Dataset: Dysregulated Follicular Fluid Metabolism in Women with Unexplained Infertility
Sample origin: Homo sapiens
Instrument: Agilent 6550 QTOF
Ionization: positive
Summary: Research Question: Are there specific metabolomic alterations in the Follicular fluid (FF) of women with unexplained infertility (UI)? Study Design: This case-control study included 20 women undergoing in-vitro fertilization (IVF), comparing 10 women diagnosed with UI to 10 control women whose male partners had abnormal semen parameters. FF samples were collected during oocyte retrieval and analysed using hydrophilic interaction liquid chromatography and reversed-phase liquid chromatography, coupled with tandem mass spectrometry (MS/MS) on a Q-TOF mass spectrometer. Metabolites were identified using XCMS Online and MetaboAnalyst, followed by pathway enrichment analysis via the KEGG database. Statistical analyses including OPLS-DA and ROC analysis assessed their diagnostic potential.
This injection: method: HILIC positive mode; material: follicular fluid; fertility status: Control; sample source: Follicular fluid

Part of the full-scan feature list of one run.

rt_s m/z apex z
415 126.1262 3.2e3 -
420 462.2688 4.2e3 -
423 114.0647 8.2e3 -
423 455.2954 7.4e3 -
423 310.1257 6.2e3 -
423 350.1182 4.2e3 -
423 335.1829 2.9e3 -
423 358.2235 2.2e3 -
427 357.2464 1.1e4 -
427 625.3656 1.1e4 -
427 582.3251 1.1e4 1
427 597.3681 1.0e4 -
427 526.3300 9.8e3 1
427 205.1523 9.0e3 -
427 252.1596 8.0e3 1
427 100.0758 7.1e3 -
427 696.4044 6.4e3 -
427 611.3813 5.9e3 1
427 682.4204 5.9e3 -
427 467.2853 5.0e3 -
427 540.3442 5.0e3 -
427 481.3100 4.8e3 -
427 190.1375 4.3e3 -
427 313.0344 3.7e3 -
427 505.3085 3.7e3 -
427 765.4578 3.6e3 -
427 427.2664 3.4e3 -
427 342.2184 3.3e3 -
427 434.2710 3.3e3 -
427 520.3131 3.1e3 -
427 188.1375 3.0e3 -
427 624.3849 2.9e3 -
427 579.3433 2.9e3 -
427 478.2295 2.9e3 -
427 469.2913 2.6e3 -
427 160.1080 2.6e3 -
427 708.4336 2.4e3 -
427 258.2634 2.4e3 -
427 245.1837 2.3e3 -
427 398.2414 2.3e3 -
427 295.1656 2.2e3 -
427 781.4549 2.2e3 -
427 563.2803 2.0e3 -
427 722.4970 2.0e3 -
427 754.4628 2.0e3 -
431 149.0170 1.1e4 -
431 219.0808 8.9e3 -
431 365.2085 8.5e3 -
431 610.2791 8.0e3 -
431 609.3679 7.8e3 1
431 114.1009 6.9e3 -
431 347.1212 4.5e3 -
431 498.3082 4.4e3 -
431 652.4016 4.1e3 -
431 581.3546 3.6e3 -
431 537.5298 3.5e3 -
431 293.1492 3.1e3 -
431 553.3481 3.1e3 -
431 417.1748 2.8e3 -
431 666.4141 2.8e3 -
431 592.3400 2.7e3 -
431 737.4570 2.7e3 -
431 533.3029 2.6e3 -
431 120.0789 2.4e3 -
431 179.0872 2.3e3 -
431 473.1999 2.3e3 -
431 725.4490 2.3e3 -
431 541.3408 2.2e3 -
431 758.5625 2.2e3 -
431 796.4945 2.0e3 -
434 276.0866 6.2e3 -
434 388.1467 6.2e3 -
434 142.1222 3.8e3 -
434 367.2335 3.6e3 -
434 260.1953 3.2e3 -
434 100.1107 3.1e3 -
434 478.2678 2.9e3 -
434 311.1955 2.8e3 -
434 204.0664 2.7e3 -
434 124.1098 2.6e3 -
434 331.1261 2.6e3 -
434 565.5605 2.6e3 -
434 410.2718 2.4e3 -
434 152.0691 2.1e3 -
434 709.4267 1.9e3 -
438 129.1008 1.1e4 -
438 112.0748 9.9e3 -
438 156.1374 9.8e3 -
438 231.1671 9.6e3 -
438 192.0722 9.5e3 -
438 240.1236 9.5e3 -
438 138.1260 8.8e3 -
438 253.1195 7.7e3 -
438 244.1153 7.0e3 -
438 340.1878 6.5e3 -
438 216.1214 4.9e3 -
438 626.3673 4.5e3 -
438 274.2712 4.4e3 -
438 640.3972 3.4e3 -
438 295.1298 3.1e3 -
438 723.4421 3.1e3 -
438 210.1324 2.7e3 -
438 384.2583 2.6e3 -
438 187.1434 2.2e3 -
438 546.3945 2.2e3 -
438 836.4947 1.9e3 -
441 668.4055 8.6e3 1
441 191.1378 7.9e3 -
441 494.2638 7.2e3 -
441 739.4427 6.4e3 1
441 653.3668 5.6e3 1
441 680.4065 5.1e3 -
441 753.4574 4.8e3 -
441 539.2823 4.6e3 -
441 133.0957 4.0e3 -
441 115.0853 4.0e3 -
441 598.3680 3.9e3 -
441 157.1060 3.6e3 -
441 226.1136 3.3e3 -
441 767.4452 3.2e3 -
441 711.4386 3.1e3 -
441 683.4247 2.9e3 -
441 782.4795 2.7e3 -
441 824.4944 2.6e3 -
441 679.3810 2.4e3 -
441 794.4815 2.4e3 -
441 808.4967 2.4e3 -
441 498.3356 2.1e3 -
441 111.0789 1.9e3 -
444 142.0847 1.0e4 -
444 409.2074 9.5e3 -
444 468.2459 9.3e3 -
444 176.0724 7.1e3 -
444 109.0749 5.1e3 -
444 102.0535 4.9e3 -
444 810.4817 4.0e3 -
444 751.4442 3.4e3 -
444 553.2981 2.8e3 -
444 551.2816 2.4e3 -
444 437.2020 2.3e3 -
444 285.1306 2.2e3 -
447 264.1164 7.6e3 -
447 380.1901 5.0e3 -
451 367.1613 1.1e4 -
451 231.1429 8.0e3 -
453 861.4020 9.5e3 1
457 195.0777 1.1e4 -
457 152.0360 1.0e4 -
457 243.1043 8.9e3 -
457 247.0903 8.8e3 -
457 192.0546 6.2e3 -
457 166.0519 3.8e3 -
457 745.2659 3.2e3 -
461 415.2061 1.1e4 -
464 547.2602 1.2e4 -
464 775.2312 1.1e4 -
464 467.2147 6.9e3 -
464 537.1342 6.4e3 -
464 113.0700 5.9e3 -
464 576.2687 4.9e3 -
464 273.1419 3.6e3 -
464 536.2769 3.1e3 -
468 803.2242 1.1e4 -
468 407.2283 7.2e3 -
468 487.1717 6.1e3 -
468 480.2440 5.6e3 -
468 409.2427 5.5e3 -
468 561.2700 5.1e3 -
468 327.2017 3.9e3 -
468 326.1206 3.6e3 -
468 682.4197 3.2e3 -
468 312.1943 3.1e3 -
468 576.3104 2.8e3 -
468 344.1304 2.8e3 -
468 610.3602 2.4e3 -
468 667.3774 2.3e3 -
468 598.3695 2.3e3 -
468 710.4169 2.1e3 -
468 626.3682 2.0e3 -
468 649.3647 2.0e3 -
470 412.2542 1.2e4 -
470 189.1324 1.1e4 -
470 454.2647 1.0e4 1
470 409.2074 1.0e4 1
470 424.2535 1.0e4 -
470 466.2652 9.7e3 1
470 554.3276 9.6e3 -
470 495.2892 8.9e3 1
470 468.2454 8.9e3 -
470 494.2606 8.6e3 -
470 388.1475 8.5e3 1
470 158.0894 8.3e3 -
470 523.2872 8.2e3 -
470 422.2386 8.1e3 -
470 252.1060 8.0e3 -
470 509.3053 6.6e3 -
470 216.0847 6.6e3 -
470 525.3012 6.6e3 -
470 537.3026 6.3e3 -
470 462.2328 6.1e3 -
470 464.2497 5.7e3 -
470 526.3297 5.4e3 -
470 419.1911 5.3e3 -
470 348.1544 5.3e3 -
470 459.1840 5.1e3 -
470 402.1631 5.0e3 -
470 317.1126 4.0e3 -
470 431.1899 4.0e3 -
470 309.0955 3.8e3 -
470 550.3303 3.7e3 -
470 505.2752 3.7e3 -
470 360.1572 3.5e3 -
470 565.2992 3.3e3 -
470 611.3817 3.3e3 -
470 694.4195 3.3e3 -
470 611.2841 3.2e3 -
470 377.1424 2.9e3 -
470 621.3691 2.9e3 -
470 438.2368 2.8e3 -
470 474.2313 2.8e3 -
470 498.3069 2.7e3 -
470 562.3323 2.5e3 -
470 652.4014 2.5e3 -
470 439.2692 2.4e3 -
470 545.2667 2.4e3 -
470 551.2810 2.3e3 -
470 583.3265 2.2e3 -
470 581.3501 2.2e3 -
470 569.3465 2.2e3 -
470 445.2051 2.2e3 -
470 142.0853 2.1e3 -
470 594.3584 2.1e3 -
470 564.3464 2.0e3 -
470 533.3051 1.8e3 -
474 234.0746 1.0e4 -
474 393.2125 8.7e3 -
474 340.1877 7.3e3 -
474 347.1212 5.8e3 -
474 465.2800 4.5e3 -
474 171.0746 3.7e3 -
474 218.1705 3.1e3 -
474 567.3253 3.0e3 -
474 367.2325 2.9e3 -
474 564.3117 2.8e3 -
474 467.2935 2.6e3 -
474 192.0718 2.4e3 -
474 551.3233 2.4e3 -
474 590.3266 2.3e3 -
474 549.3019 2.1e3 -
474 342.2150 2.1e3 -
474 464.2829 1.9e3 -
474 410.2713 1.7e3 -
478 391.1965 1.2e4 -
478 379.1974 1.0e4 -
478 421.2075 1.0e4 1
478 321.2100 7.2e3 -
478 200.0385 6.4e3 -
478 424.2253 5.3e3 -
478 404.1422 4.9e3 -
478 559.5113 4.3e3 -
478 435.2246 4.1e3 -
478 201.1684 3.6e3 -
478 587.5422 3.0e3 -
478 367.1662 2.7e3 -
478 477.2803 2.6e3 -
478 193.1313 2.5e3 -
478 442.2490 2.5e3 -
478 304.0800 2.2e3 -
478 607.3549 2.0e3 -
478 197.1331 1.9e3 -
478 408.2576 1.5e3 -
481 225.0848 8.4e3 -
481 439.2179 6.9e3 -
481 353.0891 6.4e3 -
481 208.0585 5.7e3 -
481 238.0678 3.1e3 -
481 382.2046 2.9e3 -
481 100.1106 2.1e3 -
481 391.2302 2.0e3 -
481 376.1847 2.0e3 -
481 321.0850 2.0e3 -
481 247.1640 1.9e3 -
481 123.0533 1.9e3 -
481 241.1476 1.8e3 -
481 517.2721 1.7e3 -
481 417.2112 1.6e3 -
481 579.3218 1.5e3 -
484 126.1006 6.2e3 -
484 191.0376 3.8e3 -
484 238.1093 3.7e3 -
484 143.1524 3.6e3 -
484 490.2654 2.2e3 -
484 548.3169 2.2e3 -
484 348.1908 1.8e3 -
488 113.1059 1.0e4 -
488 188.1734 7.6e3 -
488 266.1039 6.0e3 -
488 476.2488 5.6e3 -
488 101.1059 4.6e3 -
488 346.2182 4.0e3 -
488 210.1327 3.8e3 -
488 140.0671 3.2e3 -
488 371.2121 2.9e3 -
488 282.1172 2.9e3 -
488 126.1260 2.7e3 -
488 220.0794 2.4e3 -
488 254.1406 2.4e3 -
488 170.1232 2.1e3 -
488 539.3177 2.1e3 -
488 465.2452 2.1e3 -
492 413.2584 4.8e3 1
492 264.1047 4.0e3 -
492 311.1956 2.9e3 -
492 285.1294 2.9e3 -
492 127.0849 2.5e3 -
492 526.3011 2.1e3 -
492 356.1700 1.9e3 -
492 213.1604 1.9e3 -
492 592.3347 1.7e3 -
492 380.2518 1.7e3 -
492 447.2238 1.6e3 -
492 312.1615 1.6e3 -
492 295.2003 1.5e3 -
496 298.1470 9.4e3 1
496 411.2230 7.6e3 1
496 125.0698 3.3e3 -
496 508.2794 3.0e3 -
496 128.1159 2.5e3 -
496 227.1819 2.5e3 -
496 521.3055 2.2e3 -
496 246.1315 2.1e3 -
496 227.1166 2.0e3 -
496 217.1021 1.7e3 -
496 399.2093 1.6e3 -
500 407.1922 7.7e3 1
500 276.0864 7.3e3 -
500 367.2017 4.9e3 -
500 248.1469 3.2e3 -
500 441.2916 3.0e3 -
500 144.9798 2.0e3 -
500 506.2678 1.8e3 -
500 552.3137 1.6e3 -
500 201.0414 1.6e3 -
500 221.0194 1.5e3 -
504 353.1903 5.9e3 -
504 286.1295 3.7e3 -
504 277.1190 3.2e3 -
504 382.1987 3.2e3 -
504 152.0698 2.4e3 -
504 253.1613 2.3e3 -
504 377.1366 2.0e3 -
504 304.2965 2.0e3 -
504 449.2506 1.8e3 -
504 465.2400 1.7e3 -
504 268.1173 1.5e3 -
507 309.0953 3.0e3 -
507 349.0797 2.7e3 -
507 346.1748 2.6e3 -
507 333.1819 2.0e3 -
507 449.2559 2.0e3 -
507 292.1300 1.9e3 -
507 335.1066 1.6e3 -
511 405.2124 1.1e4 -
511 293.1795 1.0e4 -
511 284.1315 8.5e3 -
511 217.1291 7.8e3 -
511 295.1459 7.3e3 -
511 311.1606 7.2e3 -
511 173.1375 6.9e3 -
511 114.0900 6.6e3 -
511 344.2054 3.9e3 -
511 226.1107 3.0e3 -
511 394.2044 2.7e3 -
511 308.1955 2.3e3 -
511 257.1576 2.2e3 -
511 363.1708 2.2e3 -
511 481.2706 2.1e3 -
511 653.6317 2.0e3 -
511 345.1559 1.8e3 -
511 129.9922 1.5e3 -
514 224.1288 5.5e3 -
514 134.0697 5.1e3 -
514 359.1513 3.4e3 -
514 778.5461 3.1e3 -
514 441.1417 2.9e3 -
514 344.1648 2.5e3 -
514 334.1417 2.2e3 -
514 272.9665 2.2e3 -
514 530.3055 2.0e3 -
514 177.1357 1.8e3 -
514 243.2848 1.7e3 -
519 334.1759 1.1e4 -
519 481.1821 1.1e4 1
519 364.1869 9.7e3 -
519 100.0808 6.0e3 -
519 231.0820 5.1e3 -
519 127.0486 3.7e3 -
519 680.6590 3.1e3 1
519 392.1996 3.0e3 -
519 211.1471 2.2e3 -
